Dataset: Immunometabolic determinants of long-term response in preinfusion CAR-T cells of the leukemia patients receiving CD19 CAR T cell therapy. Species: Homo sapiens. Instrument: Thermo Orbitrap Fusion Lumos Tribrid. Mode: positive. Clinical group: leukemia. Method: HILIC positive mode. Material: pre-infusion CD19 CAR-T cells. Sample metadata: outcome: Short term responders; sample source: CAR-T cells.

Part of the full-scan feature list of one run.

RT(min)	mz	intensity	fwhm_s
1.28	164.1069	1.1e5	57
1.28	159.1572	1.1e5	5
1.28	251.1279	1.0e5	4
1.28	270.2793	9.3e4	13
1.29	258.2064	1.6e5	85
1.29	251.1853	1.5e5	10
1.29	376.2331	1.3e5	22
1.29	348.2017	9.9e4	18
1.29	325.2010	9.8e4	25
1.30	165.0909	1.4e5	19
1.31	253.1435	1.3e5	15
1.31	161.0960	1.1e5	19
1.31	310.1147	1.1e5	4
1.31	202.2109	9.3e4	9
1.32	204.1382	1.1e5	16
1.33	97.0760	1.0e6	3
1.33	193.1083	1.4e5	6
1.35	169.1699	1.1e5	12
1.36	96.0807	1.3e5	71
1.36	121.0635	1.2e5	5
1.36	330.2640	1.1e5	12
1.36	199.1440	9.9e4	6
1.37	172.0968	1.2e5	55
1.37	149.0960	1.2e5	25
1.38	163.0978	1.0e6	4
1.38	110.0712	1.0e6	3
1.38	115.0865	8.2e5	5
1.38	140.0818	8.0e5	6
1.38	80.0494	6.7e5	19
1.38	112.0869	5.8e5	5
1.38	151.0976	5.3e5	2
1.38	149.0822	4.7e5	5
1.38	99.0916	4.7e5	26
1.38	136.0868	4.3e5	2
1.38	137.0821	3.8e5	6
1.38	101.0345	3.8e5	4
1.38	138.1025	3.6e5	5
1.38	115.0501	3.6e5	4
1.38	165.1134	3.3e5	8
1.38	126.0661	2.8e5	4
1.38	176.0931	2.6e5	7
1.38	179.0928	2.5e5	9
1.38	119.0815	2.4e5	5
1.38	96.0556	2.1e5	9
1.38	165.0770	1.8e5	7
1.38	229.1196	1.7e5	9
1.38	181.1085	1.7e5	10
1.38	156.0768	1.3e5	13
1.38	179.1291	1.2e5	7
1.38	120.0556	1.1e5	12
1.38	168.0767	1.1e5	4
1.38	128.1182	9.6e4	5
1.39	190.1088	3.3e5	4
1.39	86.0838	2.8e5	7
1.39	204.1242	2.6e5	4
1.39	175.0977	2.5e5	4
1.39	177.1134	2.5e5	6
1.39	178.1088	2.3e5	7
1.39	153.1135	2.3e5	4
1.39	167.0927	2.0e5	11
1.39	216.1240	1.9e5	4
1.39	178.2848	1.9e5	7
1.39	107.0603	1.8e5	11
1.39	134.0712	1.7e5	5
1.39	148.0870	1.6e5	11
1.39	231.1354	1.5e5	9
1.39	256.1304	1.4e5	8
1.39	125.0820	1.4e5	9
1.39	258.1464	1.2e5	4
1.39	189.1135	1.2e5	9
1.39	215.1037	1.2e5	9
1.39	206.1036	1.2e5	7
1.39	139.0977	1.2e5	9
1.39	203.1034	1.1e5	6
1.39	140.1182	1.1e5	9
1.39	392.2281	1.1e5	9
1.39	162.1025	1.1e5	10
1.39	220.1193	1.0e5	5
1.39	214.1082	9.8e4	12
1.39	208.1192	9.7e4	10
1.42	74.0601	9.3e5	7
1.42	123.0997	8.8e5	119
1.42	96.0682	2.0e5	12
1.42	200.0928	1.5e5	11
1.42	108.0556	1.2e5	12
1.44	71.0603	1.2e5	16
1.45	113.1073	1.2e6	8
1.45	225.1123	1.0e5	7
1.45	213.1597	9.8e4	6
1.46	198.1124	9.3e4	20
1.47	115.0865	7.6e5	3
1.47	675.5424	1.1e5	8
1.47	260.1493	9.7e4	6
1.47	167.0814	9.7e4	12
1.47	135.1168	9.3e4	31
1.48	97.0760	9.3e5	4
1.48	80.0494	7.3e5	7
1.48	144.0768	3.9e5	29
1.48	289.0071	1.8e5	14
1.49	123.0584	2.6e5	3
1.50	115.0865	7.5e5	2
1.50	123.0500	2.1e5	8
1.51	226.1803	7.4e5	98
1.52	114.0913	7.6e5	3
1.54	244.1909	5.0e5	20
1.54	211.9973	1.3e5	10
1.54	227.1836	1.3e5	51
1.55	113.1073	9.2e5	11
1.55	115.0865	6.6e5	2
1.56	209.1536	1.4e5	45
1.57	130.1640	1.2e5	6
1.57	242.1752	1.1e5	90
1.58	138.0913	9.7e5	33
1.59	123.0598	3.2e5	16
1.59	137.0457	1.3e5	28
1.59	256.1545	1.0e5	6
1.60	119.0604	2.4e5	19
1.60	155.9743	2.0e5	5
1.60	230.1036	1.2e5	28
1.60	76.0393	2.6e5	5
1.60	86.0838	1.8e5	5
1.60	206.1391	1.5e5	26
1.60	230.1395	9.9e4	4
1.61	163.0978	1.0e6	3
1.61	136.0869	7.3e5	2
1.61	161.0821	6.6e5	3
1.61	202.1084	6.2e5	5
1.61	151.0976	5.2e5	5
1.61	149.0822	5.0e5	6
1.61	137.0821	4.6e5	3
1.61	175.0978	3.7e5	3
1.61	179.0928	3.7e5	3
1.61	190.1088	3.6e5	6
1.61	138.1025	3.6e5	3
1.61	165.1133	3.3e5	6
1.61	109.0760	3.3e5	34
1.61	178.1088	3.2e5	3
1.61	134.0712	2.7e5	3
1.61	204.1242	2.4e5	4
1.61	177.1135	2.4e5	5
1.61	148.0870	2.4e5	3
1.61	152.0819	2.2e5	5
1.61	167.0927	2.2e5	7
1.61	165.0771	2.1e5	5
1.61	229.1195	2.1e5	5
1.61	216.1239	1.9e5	5
1.61	120.0556	1.9e5	5
1.61	119.0815	1.8e5	5
1.61	241.1191	1.7e5	6
1.61	188.0929	1.7e5	8
1.61	150.1026	1.7e5	11
1.61	231.1354	1.6e5	11
1.61	189.1135	1.6e5	5
1.61	214.1084	1.5e5	6
1.61	121.0761	1.4e5	11
1.61	135.0665	1.3e5	6
1.61	184.1082	1.2e5	19
1.61	256.1303	1.1e5	5
1.61	162.1026	1.1e5	5
1.61	294.2065	1.0e5	17
1.61	126.0549	9.9e4	21
1.61	197.1172	9.2e4	9
1.62	253.1435	1.0e5	40
1.62	113.0345	9.6e4	34
1.65	80.0494	7.4e5	9
1.65	227.1756	1.6e5	26
1.65	200.1282	1.0e5	11
1.65	362.2174	9.9e4	8
1.66	211.9932	4.1e5	90
1.66	79.0416	1.4e5	16
1.66	220.0016	1.0e5	10
1.67	124.0523	8.5e5	9
1.67	288.0391	2.0e5	18
1.67	290.0346	9.5e4	4
1.70	119.0815	1.9e5	3
1.70	142.0611	1.1e5	5
1.70	84.0556	1.1e5	4
1.70	182.0925	1.1e5	4
1.70	237.1487	9.4e4	17
1.70	211.0107	9.2e4	17
1.71	163.0978	9.7e5	4
1.71	122.0714	8.2e5	5
1.71	125.0709	4.9e5	12
1.71	115.0501	4.1e5	5
1.71	126.1025	3.7e5	3
1.71	76.0392	3.6e5	2
1.71	137.0821	3.5e5	2
1.71	179.0928	3.5e5	2
1.71	96.0556	3.2e5	3
1.71	101.0345	3.2e5	5
1.71	138.1025	2.7e5	4
1.71	86.0838	2.4e5	3
1.71	107.0603	2.4e5	6
1.71	96.0681	2.1e5	5
1.71	125.0831	1.9e5	2
1.71	154.0975	1.7e5	6
1.71	156.0768	1.5e5	11
1.71	120.0556	1.5e5	5
1.71	148.0869	1.4e5	3
1.71	82.0651	1.3e5	32
1.71	139.1117	1.2e5	24
1.71	664.4567	1.0e5	38
1.71	359.1249	1.0e5	31
1.71	84.0444	9.4e4	21
1.72	97.0647	3.4e5	3
1.72	397.9629	3.1e5	84
1.72	394.1538	1.6e5	69
1.72	281.9939	1.0e5	16
1.72	439.9734	9.8e4	6
1.72	90.0549	9.3e4	5
1.73	113.1072	9.7e5	8
1.73	276.1958	2.6e5	100
1.73	355.9524	1.3e5	91
1.73	310.9186	1.2e5	48
1.73	227.1279	1.2e5	101
1.73	612.1826	1.1e5	7
1.73	169.1699	9.6e4	14
1.73	167.0814	9.5e4	16
1.73	115.0865	9.3e5	10
1.73	123.0803	7.9e5	19
1.73	170.1175	5.6e5	142
1.73	198.1489	4.5e5	126
1.73	210.0091	3.9e5	108
1.73	443.2329	3.0e5	19
1.73	152.0706	2.9e5	84
1.73	282.2792	2.4e5	31
1.73	179.1180	2.2e5	88
1.73	198.1125	1.5e5	12
1.73	330.2641	1.3e5	20
1.73	272.1856	1.3e5	24
1.73	253.1798	1.2e5	16
1.73	280.2635	1.1e5	22
1.73	239.1279	1.1e5	58
1.73	177.1275	1.1e5	31
1.73	251.1642	1.1e5	42
1.73	251.1279	1.0e5	23
1.73	163.1116	1.0e5	7
1.73	210.1851	1.0e5	6
1.73	265.1435	1.0e5	12
1.73	181.0860	9.7e4	31
1.73	334.1862	9.6e4	21
1.73	161.0960	9.6e4	61
1.73	324.2019	9.5e4	4
1.73	213.1123	9.4e4	12
1.73	165.1022	9.3e4	23
1.75	114.0913	8.7e5	8
1.75	256.1756	1.1e5	7
1.75	101.1073	1.2e5	22
1.76	198.1852	1.2e5	115
1.76	255.1591	9.9e4	16
1.76	151.9791	9.2e4	13
1.77	732.5532	1.1e5	14
1.77	151.1118	1.1e5	114
1.78	300.2899	1.2e5	45
1.78	126.1365	9.5e4	16
1.78	242.2117	9.4e4	6
1.79	146.9804	6.6e5	89
1.79	116.1069	3.0e5	75
1.79	196.1332	2.7e5	124
1.79	308.1161	1.1e5	84
1.79	269.1748	9.4e4	14
1.80	115.0865	9.2e5	4
1.80	214.1437	4.9e5	142
1.80	136.0869	4.9e5	7
1.80	275.0946	1.9e5	64
1.80	193.0064	1.9e5	22
1.80	283.1752	1.7e5	15
1.80	159.1572	1.3e5	32
1.80	217.1047	1.3e5	40
1.80	138.0549	1.0e5	12
1.80	140.1263	1.0e5	6
1.80	316.1756	9.7e4	84
1.82	126.9719	1.4e5	31
1.82	133.1011	1.0e5	17
1.83	113.1073	9.0e5	7
1.83	126.1025	4.0e5	6
1.83	153.1135	2.0e5	8
1.84	147.0553	1.4e5	61
1.84	190.1438	1.1e5	21
1.84	205.1699	9.6e4	4
1.85	135.0665	1.3e5	25
1.85	189.1135	1.0e5	4
1.85	115.0865	8.7e5	5
1.85	269.1383	9.6e4	118
1.86	243.1345	3.1e5	7
1.86	231.1354	2.2e5	4
1.86	217.1196	2.2e5	8
1.86	229.1196	2.1e5	18
1.86	204.1243	2.1e5	4
1.86	100.0505	1.4e5	41
1.86	182.0925	1.3e5	10
1.86	108.0556	1.2e5	7
1.86	253.1185	1.1e5	92
1.86	214.1082	1.1e5	5
1.86	228.1236	1.1e5	11
1.86	218.1399	9.7e4	4
1.87	302.1964	1.0e5	49
1.88	334.1864	9.5e4	10
1.88	330.1913	9.2e4	4
1.89	220.1333	1.3e5	81
1.89	263.0946	1.1e5	23
1.89	415.9738	1.1e5	27
1.90	185.0921	1.1e5	4
1.90	225.1122	1.0e5	29
1.90	173.0921	9.4e4	10
1.91	417.1689	9.7e4	12
1.92	86.0838	2.1e5	6
1.92	137.0457	9.5e4	24
1.93	113.1072	9.9e5	4
1.93	174.1488	7.6e5	19
1.93	254.0241	2.4e5	34
1.93	412.3423	1.2e5	10
1.93	311.1853	1.1e5	24
1.93	122.1001	1.0e5	4
1.93	439.9735	1.0e5	18
1.93	348.2017	1.0e5	26
1.93	252.0045	1.0e5	4
1.94	138.1025	2.7e5	4
1.94	288.2898	1.9e5	14
1.94	128.1182	1.5e5	16
1.94	158.0924	1.4e5	11
1.94	84.0556	1.3e5	10
1.94	142.0975	1.3e5	5
1.94	242.1390	9.8e4	9
1.94	117.1022	1.8e5	137
1.94	294.2065	9.7e4	30
1.95	99.0440	1.6e5	54
1.95	244.1545	1.2e5	74
1.95	214.1083	1.1e5	11
1.95	320.1161	9.5e4	13
1.96	114.0913	9.1e5	19
1.96	168.0655	1.1e5	13
1.96	675.5437	9.3e4	8
1.97	203.2199	2.0e5	12
1.97	388.2541	1.1e5	9
1.97	163.1229	9.7e4	10
1.97	208.1544	9.5e4	25
1.98	195.1016	1.0e5	100
1.98	213.1485	9.9e4	8
2.00	123.0803	9.6e5	9
2.00	269.0996	2.5e5	108
2.00	192.1245	2.0e5	15
2.00	212.1281	1.8e5	64
2.00	186.1125	1.3e5	87
2.00	198.1125	1.1e5	29
2.00	214.9833	1.0e5	12
2.00	304.3001	9.5e4	4
2.00	192.1020	9.4e4	15
2.00	330.2641	9.4e4	16
2.01	212.1645	3.4e5	100
2.01	168.1383	9.3e4	8
2.02	784.5831	9.6e4	9
2.03	194.9973	6.3e5	177
2.03	281.9939	1.2e5	43
2.03	196.1261	1.0e5	91
2.03	253.0205	1.2e6	126
2.03	250.0253	6.3e5	118
2.03	178.2840	2.4e5	3
2.03	230.1752	2.2e5	96
2.03	396.9789	2.1e5	29
2.03	169.0971	1.5e5	89
2.03	392.2280	1.5e5	30
2.03	332.2069	1.3e5	6
2.03	684.2025	1.2e5	24
2.03	84.0444	1.1e5	17
2.03	188.1282	1.1e5	55
2.03	444.2365	9.2e4	7
2.05	158.9724	9.9e4	23
2.05	185.9971	9.7e4	33
2.05	134.0964	9.6e4	15
2.06	108.0556	1.2e5	5
2.06	155.9742	1.0e5	7
2.06	191.1544	9.9e4	57
2.06	121.0637	9.2e4	4
2.07	443.2329	2.6e5	11
2.07	380.2643	1.2e5	20
2.07	300.2018	1.2e5	11
2.07	228.1238	9.6e4	5
2.08	158.0924	1.5e5	17
2.08	732.5529	1.2e5	12
2.08	237.1487	1.1e5	10
2.08	142.0611	9.8e4	7
2.09	140.0818	1.1e6	4
2.09	125.0903	1.0e6	10
2.09	122.0713	8.6e5	4
2.09	190.1088	3.5e5	5
2.09	112.0505	2.9e5	74
2.09	85.0396	2.7e5	14
2.09	167.0927	2.0e5	11
2.09	181.1085	1.8e5	7
2.09	121.0761	1.6e5	15
2.09	164.1182	1.2e5	6
2.09	256.1303	1.1e5	3
2.09	139.0978	9.9e4	4
2.09	230.1395	9.4e4	7
2.09	206.1399	9.2e4	3
2.11	360.3625	2.9e5	11
2.11	196.1445	2.7e5	45
2.11	89.0345	1.2e5	69
2.11	310.1313	1.1e5	72
